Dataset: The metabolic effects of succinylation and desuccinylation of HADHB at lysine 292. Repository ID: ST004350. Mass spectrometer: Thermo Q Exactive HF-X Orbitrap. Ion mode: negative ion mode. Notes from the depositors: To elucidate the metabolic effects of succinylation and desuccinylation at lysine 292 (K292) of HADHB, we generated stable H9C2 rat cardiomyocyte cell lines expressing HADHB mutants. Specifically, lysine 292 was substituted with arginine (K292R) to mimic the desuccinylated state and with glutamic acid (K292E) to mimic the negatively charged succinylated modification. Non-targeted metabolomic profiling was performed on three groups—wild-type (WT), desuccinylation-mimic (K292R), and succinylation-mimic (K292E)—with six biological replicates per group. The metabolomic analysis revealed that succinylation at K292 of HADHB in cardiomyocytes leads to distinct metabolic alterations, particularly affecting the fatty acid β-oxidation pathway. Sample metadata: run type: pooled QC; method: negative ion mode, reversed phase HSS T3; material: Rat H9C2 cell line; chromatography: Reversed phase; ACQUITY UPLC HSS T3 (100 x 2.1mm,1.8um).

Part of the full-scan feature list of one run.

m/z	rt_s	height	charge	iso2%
419.1676	436	8.9e5	-	-
461.2893	436	6.4e5	-	-
430.8813	436	6.1e5	-	-
596.5223	437	1.8e6	1	-
398.9171	437	9.5e5	-	-
536.5042	437	9.3e5	1	-
422.9608	437	8.5e5	-	-
527.0462	437	6.5e5	-	-
227.0041	437	5.4e5	-	-
311.2943	438	4.3e6	1	-
615.1024	438	1.3e6	-	-
441.2512	438	9.6e5	-	-
669.1707	438	9.3e5	1	-
409.3111	438	8.9e5	-	-
420.9645	438	8.7e5	-	-
526.0517	438	8.3e5	-	-
764.5300	438	5.3e5	-	-
328.1822	438	5.3e5	-	-
818.5817	438	4.6e5	-	-
400.9131	438	4.4e5	-	-
313.2366	439	2.4e6	-	-
371.2369	439	1.1e6	-	-
297.2256	439	7.5e5	-	-
410.9359	439	6.6e5	-	-
434.9790	439	6.2e5	-	-
417.1433	439	6.2e5	-	-
333.2093	439	4.8e5	-	-
369.1409	439	2.4e6	1	-
147.0837	439	1.6e6	-	-
335.1900	439	1.6e6	1	-
277.1813	439	1.2e6	-	-
507.0825	439	1.2e6	1	-
450.0582	439	7.3e5	-	-
443.2477	439	7.1e5	-	-
412.9318	439	5.9e5	-	-
432.8770	439	5.4e5	-	-
314.2150	440	4.6e6	1	-
251.2005	440	1.9e6	1	-
312.2533	440	1.4e6	-	-
339.2879	440	1.2e6	-	-
